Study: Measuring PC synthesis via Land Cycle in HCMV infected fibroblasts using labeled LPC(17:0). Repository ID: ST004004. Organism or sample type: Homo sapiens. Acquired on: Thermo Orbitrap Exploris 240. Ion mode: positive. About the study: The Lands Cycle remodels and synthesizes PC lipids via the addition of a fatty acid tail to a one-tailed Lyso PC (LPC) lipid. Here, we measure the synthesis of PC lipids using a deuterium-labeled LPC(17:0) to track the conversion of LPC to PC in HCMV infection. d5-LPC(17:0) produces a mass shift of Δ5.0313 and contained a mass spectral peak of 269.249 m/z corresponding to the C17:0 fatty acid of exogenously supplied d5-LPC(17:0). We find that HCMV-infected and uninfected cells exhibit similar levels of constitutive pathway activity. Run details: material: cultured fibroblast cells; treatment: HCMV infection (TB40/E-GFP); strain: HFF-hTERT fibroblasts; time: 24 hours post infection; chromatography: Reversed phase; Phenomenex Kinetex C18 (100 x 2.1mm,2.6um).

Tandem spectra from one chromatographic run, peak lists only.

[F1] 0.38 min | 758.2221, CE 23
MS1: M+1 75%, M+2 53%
#m/z | I
149.0445 | 10
167.0557 | 9
221.0847 | 16
225.0427 | 11
239.0952 | 18
281.0504 | 31
295.1033 | 11
299.0618 | 100
341.0194 | 12
355.0699 | 39
359.0281 | 38
415.0374 | 38
429.0884 | 62
503.1071 | 51
539.1709 | 5
673.5701 | 5
727.1509 | 5
758.2225 | 7

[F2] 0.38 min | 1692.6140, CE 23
#m/z | I
158.8990 | 73
179.3204 | 70
182.3392 | 73
218.2401 | 73
263.2232 | 77
310.3721 | 83
312.0404 | 77
338.1564 | 71
485.9721 | 91
568.1759 | 85
1317.5837 | 100

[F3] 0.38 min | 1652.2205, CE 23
#m/z | I
200.5096 | 66
289.3652 | 100
337.9846 | 71
815.2213 | 96
825.9695 | 93
945.2322 | 94
1619.1392 | 77

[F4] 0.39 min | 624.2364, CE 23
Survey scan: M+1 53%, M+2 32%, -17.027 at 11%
#m/z | I
182.8796 | 63
221.0844 | 100
239.0948 | 90
246.0734 | 64
382.0332 | 69
445.2806 | 91
454.6652 | 64

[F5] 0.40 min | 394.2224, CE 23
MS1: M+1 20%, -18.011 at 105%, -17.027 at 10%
#m/z | I
55.0423 | 89
55.9121 | 85
62.0617 | 79
64.0063 | 83
65.0975 | 81
141.1354 | 100
161.1320 | 87
176.9977 | 86

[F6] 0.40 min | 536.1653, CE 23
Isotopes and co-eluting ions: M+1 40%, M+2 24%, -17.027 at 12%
#m/z | I
105.0909 | 29
149.0449 | 36
150.8698 | 25
248.1643 | 27
281.0521 | 50
299.0621 | 100
345.2989 | 32
415.0385 | 50
503.1083 | 46
503.9141 | 24

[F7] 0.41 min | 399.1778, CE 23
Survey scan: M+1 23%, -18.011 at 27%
#m/z | I
72.0950 | 3
91.0650 | 3
146.1087 | 3
234.1368 | 3
399.1777 | 100

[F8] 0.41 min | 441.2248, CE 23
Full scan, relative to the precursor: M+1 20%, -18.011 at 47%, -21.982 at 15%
#m/z | I
69.0022 | 6
96.9165 | 5
246.2914 | 5
401.9517 | 5
441.2243 | 100

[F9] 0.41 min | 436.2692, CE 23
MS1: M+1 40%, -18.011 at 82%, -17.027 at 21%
#m/z | I
175.0795 | 82
191.2114 | 100
353.9904 | 68
419.0128 | 75
430.3879 | 78

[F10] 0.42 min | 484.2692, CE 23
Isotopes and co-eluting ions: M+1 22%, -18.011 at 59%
#m/z | I
53.9164 | 54
108.1335 | 64
142.8465 | 54
159.7986 | 52
202.0657 | 100
331.2496 | 51
352.6712 | 55
382.1800 | 58

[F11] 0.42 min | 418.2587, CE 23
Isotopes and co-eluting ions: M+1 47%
#m/z | I
96.9532 | 72
105.8569 | 72
188.8404 | 81
271.1645 | 73
298.2554 | 78
302.7766 | 100

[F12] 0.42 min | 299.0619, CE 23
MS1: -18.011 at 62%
#m/z | I
85.8728 | 46
119.1088 | 48
181.0454 | 57
225.1273 | 87
235.2730 | 56
299.0632 | 100

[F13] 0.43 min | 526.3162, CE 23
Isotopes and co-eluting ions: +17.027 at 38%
#m/z | I
57.8581 | 100
64.3500 | 78
67.5033 | 98
69.6576 | 80
84.3186 | 82
133.9101 | 80
135.2541 | 86
171.2480 | 80
246.0203 | 98
409.8410 | 85

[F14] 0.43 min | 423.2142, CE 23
#m/z | I
51.2637 | 6
70.5588 | 6
73.7905 | 6
75.9194 | 6
78.2319 | 7
79.4561 | 6
89.0556 | 8
90.5978 | 7
144.6643 | 6
171.5065 | 6
187.6264 | 8
195.4529 | 7
226.3771 | 6
423.2142 | 100

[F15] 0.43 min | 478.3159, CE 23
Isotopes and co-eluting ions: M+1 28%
#m/z | I
72.9660 | 79
85.8769 | 92
96.9876 | 100
104.1137 | 99
303.3305 | 99
324.7381 | 82
329.1238 | 92
367.8396 | 93

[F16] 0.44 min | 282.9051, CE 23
#m/z | I
55.0318 | 86
86.0123 | 100
98.8744 | 93
266.8841 | 88

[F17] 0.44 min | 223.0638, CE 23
#m/z | I
50.6377 | 11
61.5614 | 11
61.5878 | 10
73.6236 | 13
96.3266 | 11
96.6115 | 15
97.3672 | 12
104.8699 | 12
135.6996 | 11
223.0637 | 100

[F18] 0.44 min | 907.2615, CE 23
#m/z | I
100.8910 | 92
119.0274 | 88
144.1236 | 99
148.1609 | 88
167.8550 | 84
206.8025 | 79
355.0718 | 100
356.0707 | 93
478.7644 | 85
510.3517 | 86

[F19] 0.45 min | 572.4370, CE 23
#m/z | I
125.4071 | 85
131.8406 | 83
179.6854 | 100
192.3123 | 82
195.4537 | 98
222.9308 | 86
242.7495 | 83

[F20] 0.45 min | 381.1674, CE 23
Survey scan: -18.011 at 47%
#m/z | I
55.9242 | 6
93.8582 | 6
164.8448 | 7
214.8584 | 7
223.8087 | 6
315.3759 | 6
315.9402 | 7
327.1142 | 6
381.1674 | 100

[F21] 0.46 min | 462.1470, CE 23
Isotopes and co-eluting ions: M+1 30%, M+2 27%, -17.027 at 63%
#m/z | I
54.7674 | 82
58.3400 | 87
63.4483 | 94
73.4238 | 87
161.1030 | 100
232.0730 | 97
329.5806 | 86
339.4863 | 85
440.7449 | 94

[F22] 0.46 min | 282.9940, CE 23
#m/z | I
247.7459 | 100

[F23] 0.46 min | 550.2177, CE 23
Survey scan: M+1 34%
#m/z | I
152.8937 | 93
244.7321 | 100
249.0436 | 98
351.1970 | 87

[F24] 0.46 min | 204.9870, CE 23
#m/z | I
59.0600 | 11
88.9780 | 17
118.9668 | 11
204.9873 | 100

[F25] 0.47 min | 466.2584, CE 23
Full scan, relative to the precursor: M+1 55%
#m/z | I
69.9725 | 83
70.0179 | 89
92.0443 | 78
112.9762 | 85
152.8121 | 83
181.0597 | 100
236.9729 | 87
264.2200 | 92

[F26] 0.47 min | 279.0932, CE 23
#m/z | I
52.9558 | 22
168.0470 | 21
258.2870 | 23
279.0935 | 100

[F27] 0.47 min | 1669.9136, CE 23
#m/z | I
166.8102 | 91
184.3423 | 93
243.2124 | 100
256.8299 | 93
308.1683 | 93
501.5512 | 96
583.6328 | 91
782.2102 | 93
819.4604 | 94

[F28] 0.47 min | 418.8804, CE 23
#m/z | I
50.1858 | 91
51.1045 | 99
78.7282 | 79
79.8574 | 84
109.4665 | 86
115.7082 | 96
145.1747 | 93
148.7304 | 86
189.9639 | 90
215.5420 | 100
321.8807 | 100

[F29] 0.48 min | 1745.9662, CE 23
#m/z | I
187.8214 | 76
194.0519 | 85
208.9493 | 85
225.5960 | 94
342.8057 | 81
734.3334 | 85
1081.3193 | 82
1101.6671 | 82
1114.5901 | 100

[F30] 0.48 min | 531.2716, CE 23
#m/z | I
89.8986 | 35
101.0519 | 30
215.0583 | 29
531.2726 | 100

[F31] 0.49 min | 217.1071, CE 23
#m/z | I
107.8726 | 14
126.0323 | 14
134.9211 | 14
155.0703 | 21
217.1068 | 100

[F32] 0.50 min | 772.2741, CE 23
#m/z | I
80.9479 | 100
88.9787 | 71
117.0362 | 57
277.8376 | 64
455.5211 | 59
590.0226 | 60
745.0195 | 66

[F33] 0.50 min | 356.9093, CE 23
#m/z | I
54.0584 | 83
89.0830 | 89
91.0574 | 100
115.1108 | 84
229.7371 | 75

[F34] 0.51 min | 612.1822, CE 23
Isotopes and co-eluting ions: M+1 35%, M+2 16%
#m/z | I
116.0595 | 28
170.2019 | 30
356.0728 | 56
357.0674 | 100
358.0680 | 84
468.9238 | 33
472.3449 | 31

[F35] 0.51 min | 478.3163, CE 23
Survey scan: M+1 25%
#m/z | I
82.9862 | 85
88.9780 | 100
159.9554 | 85
239.0927 | 81
241.2987 | 93
309.9749 | 84
316.1571 | 80

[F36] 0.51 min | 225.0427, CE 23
#m/z | I
66.0952 | 23
77.0831 | 22
225.0433 | 100

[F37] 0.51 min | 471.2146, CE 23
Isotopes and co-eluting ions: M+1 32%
#m/z | I
93.8671 | 19
130.0587 | 20
149.9785 | 22
207.2370 | 21
212.8493 | 22
400.9041 | 18
422.7072 | 23
471.2149 | 100

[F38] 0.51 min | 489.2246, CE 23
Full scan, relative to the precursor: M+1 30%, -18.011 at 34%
#m/z | I
57.0548 | 7
173.9250 | 7
244.9857 | 7
341.1517 | 7
400.9848 | 10
414.3698 | 8
418.9950 | 12
489.2241 | 100

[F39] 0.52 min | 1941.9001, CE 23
#m/z | I
150.8134 | 87
151.0986 | 91
157.5023 | 85
176.6616 | 84
242.9949 | 92
326.7172 | 98
1033.8220 | 100

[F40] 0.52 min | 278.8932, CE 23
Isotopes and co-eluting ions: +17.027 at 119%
#m/z | I
50.0169 | 88
52.0681 | 90
66.0576 | 100
85.9640 | 83
236.2938 | 89

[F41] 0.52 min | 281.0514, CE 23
#m/z | I
88.0537 | 38
109.8474 | 35
176.9016 | 37
221.9971 | 41
250.1900 | 40
281.0515 | 100

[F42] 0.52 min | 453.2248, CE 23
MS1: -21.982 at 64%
#m/z | I
68.9645 | 33
159.9844 | 27
205.8326 | 30
246.7789 | 32
257.7455 | 28
453.2236 | 100

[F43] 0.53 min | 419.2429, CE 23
#m/z | I
51.6292 | 82
53.5613 | 73
56.2300 | 85
74.6149 | 86
80.5018 | 84
80.6652 | 100
91.5610 | 85
384.4627 | 95

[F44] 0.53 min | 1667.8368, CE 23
#m/z | I
176.1527 | 73
266.2079 | 77
307.8042 | 89
314.6272 | 80
460.4398 | 75
468.1594 | 80
638.8341 | 100
1482.3381 | 88
1527.1569 | 95

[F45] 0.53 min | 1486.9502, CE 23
#m/z | I
185.8936 | 71
236.1089 | 83
463.9845 | 74
680.4678 | 77
783.4102 | 81
828.6891 | 90
988.3924 | 100

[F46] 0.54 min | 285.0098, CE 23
#m/z | I
59.9925 | 93
61.9840 | 100
94.0496 | 92

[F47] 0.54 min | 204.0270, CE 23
#m/z | I
88.1221 | 17
92.1020 | 18
98.0568 | 17
144.9376 | 18
204.0270 | 100

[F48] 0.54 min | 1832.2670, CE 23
#m/z | I
163.6167 | 77
231.2594 | 74
242.3837 | 72
297.0071 | 92
329.2396 | 89
364.9074 | 74
584.6590 | 83
603.3197 | 86
809.9677 | 100
1124.7611 | 96
1276.0496 | 82
1422.2874 | 82
1631.4447 | 88
1776.4775 | 87

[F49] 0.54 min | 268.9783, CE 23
#m/z | I
56.0235 | 71
69.3460 | 100

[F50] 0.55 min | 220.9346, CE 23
#m/z | I
90.9766 | 100
144.8548 | 20
212.1636 | 26

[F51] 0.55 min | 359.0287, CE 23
#m/z | I
84.0799 | 99
182.8370 | 84
328.9183 | 100

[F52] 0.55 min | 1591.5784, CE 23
#m/z | I
165.7381 | 93
234.7778 | 91
350.5219 | 90
358.1484 | 94
500.9721 | 84
948.6516 | 100

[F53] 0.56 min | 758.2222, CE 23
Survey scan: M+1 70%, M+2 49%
#m/z | I
137.1442 | 5
149.0454 | 11
167.0554 | 7
221.0845 | 18
225.0432 | 7
239.0952 | 20
281.0508 | 31
295.1031 | 13
299.0619 | 100
299.0836 | 6
341.0176 | 6
341.1514 | 5
355.0696 | 44
359.0290 | 33
415.0368 | 36
429.0889 | 58
503.1076 | 54
637.7530 | 5

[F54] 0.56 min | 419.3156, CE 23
#m/z | I
118.0084 | 89
130.0398 | 85
171.8847 | 80
282.9729 | 79
359.7965 | 100
411.3145 | 97

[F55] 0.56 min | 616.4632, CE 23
#m/z | I
194.9901 | 81
205.8472 | 74
316.6733 | 70
479.6891 | 72
487.3044 | 72
616.4637 | 100

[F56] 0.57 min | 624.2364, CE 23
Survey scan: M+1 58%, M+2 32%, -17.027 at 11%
#m/z | I
78.0458 | 98
111.1165 | 82
164.9419 | 86
208.8055 | 93
221.0831 | 100

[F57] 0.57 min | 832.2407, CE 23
#m/z | I
88.9782 | 7
113.0772 | 7
221.0847 | 8
239.0952 | 12
281.0510 | 13
299.0627 | 22
312.8224 | 7
355.0707 | 100
359.0311 | 7
406.1740 | 7
415.0376 | 16
429.0884 | 14
463.7486 | 7
578.8024 | 7
661.1096 | 6
714.7302 | 6

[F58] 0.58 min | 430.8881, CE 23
#m/z | I
52.9688 | 45
73.9324 | 42
79.0335 | 44
193.8752 | 53
360.0279 | 59
361.0266 | 100

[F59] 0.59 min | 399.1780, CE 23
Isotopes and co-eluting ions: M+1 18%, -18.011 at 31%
#m/z | I
72.9948 | 3
88.0514 | 3
157.1906 | 2
202.1303 | 3
214.1070 | 2
349.2636 | 3
353.4040 | 3
396.1555 | 2
399.1778 | 100

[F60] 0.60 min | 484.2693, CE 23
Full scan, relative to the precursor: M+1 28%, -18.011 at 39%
#m/z | I
70.9046 | 51
82.0103 | 46
235.9122 | 51
239.9250 | 54
254.8947 | 57
314.0824 | 51
484.2736 | 100

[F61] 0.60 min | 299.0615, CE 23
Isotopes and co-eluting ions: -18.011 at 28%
#m/z | I
56.9656 | 38
77.0106 | 34
186.2105 | 31
237.1065 | 43
271.1458 | 36
299.0610 | 100

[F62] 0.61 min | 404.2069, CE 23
#m/z | I
62.4336 | 92
78.4005 | 89
90.7367 | 94
106.4657 | 92
108.7221 | 93
135.5318 | 100
147.3022 | 92
151.8417 | 84
169.5966 | 98
206.4386 | 86
223.9135 | 89
259.5467 | 91
329.6204 | 92

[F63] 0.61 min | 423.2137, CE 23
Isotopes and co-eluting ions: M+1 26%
#m/z | I
100.8905 | 8
145.8447 | 8
163.8405 | 9
164.1763 | 8
250.7229 | 10
369.1752 | 8
423.2142 | 100

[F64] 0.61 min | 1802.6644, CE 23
#m/z | I
172.4435 | 80
183.2662 | 88
471.2200 | 95
822.1452 | 87
1134.0714 | 100
1303.7288 | 81
1386.5028 | 98
1437.3414 | 92
1783.0125 | 97

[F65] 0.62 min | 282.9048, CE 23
#m/z | I
61.7213 | 87
62.3522 | 93
79.4357 | 79
80.4214 | 100
103.8076 | 94
105.7190 | 84
151.9277 | 94

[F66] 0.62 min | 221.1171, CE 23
#m/z | I
55.0313 | 6
90.9765 | 27
115.8935 | 6
164.8083 | 6
168.1490 | 6
168.8268 | 6
221.1171 | 100

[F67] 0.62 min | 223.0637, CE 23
#m/z | I
60.0425 | 16
111.9317 | 16
125.0487 | 14
163.1563 | 15
175.1165 | 15
209.0143 | 14
223.0636 | 100

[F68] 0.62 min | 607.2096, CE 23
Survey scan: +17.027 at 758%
#m/z | I
120.9847 | 96
165.0851 | 85
219.2251 | 91
263.2551 | 92
279.2661 | 100
341.3711 | 90
341.4003 | 93
596.0939 | 95

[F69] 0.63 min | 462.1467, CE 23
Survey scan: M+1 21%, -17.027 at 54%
#m/z | I
104.0554 | 81
107.0365 | 86
131.1128 | 86
372.9289 | 100

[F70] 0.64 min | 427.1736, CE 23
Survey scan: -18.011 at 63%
#m/z | I
70.0168 | 23
168.8979 | 25
361.2812 | 32
365.8897 | 23
427.1738 | 100

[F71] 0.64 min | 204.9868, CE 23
#m/z | I
72.0094 | 10
84.9597 | 13
204.9870 | 100

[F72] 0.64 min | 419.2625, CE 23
#m/z | I
60.0894 | 45
170.8867 | 48
202.0656 | 100
217.8020 | 57

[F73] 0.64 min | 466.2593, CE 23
#m/z | I
53.0737 | 85
97.9967 | 100
109.1234 | 74
274.7877 | 85
337.0732 | 78
430.8714 | 85

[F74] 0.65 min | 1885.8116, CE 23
#m/z | I
199.3606 | 100
211.0167 | 79
341.7204 | 71
422.8646 | 79
498.2589 | 99
541.3495 | 81
603.7727 | 100
812.6183 | 84
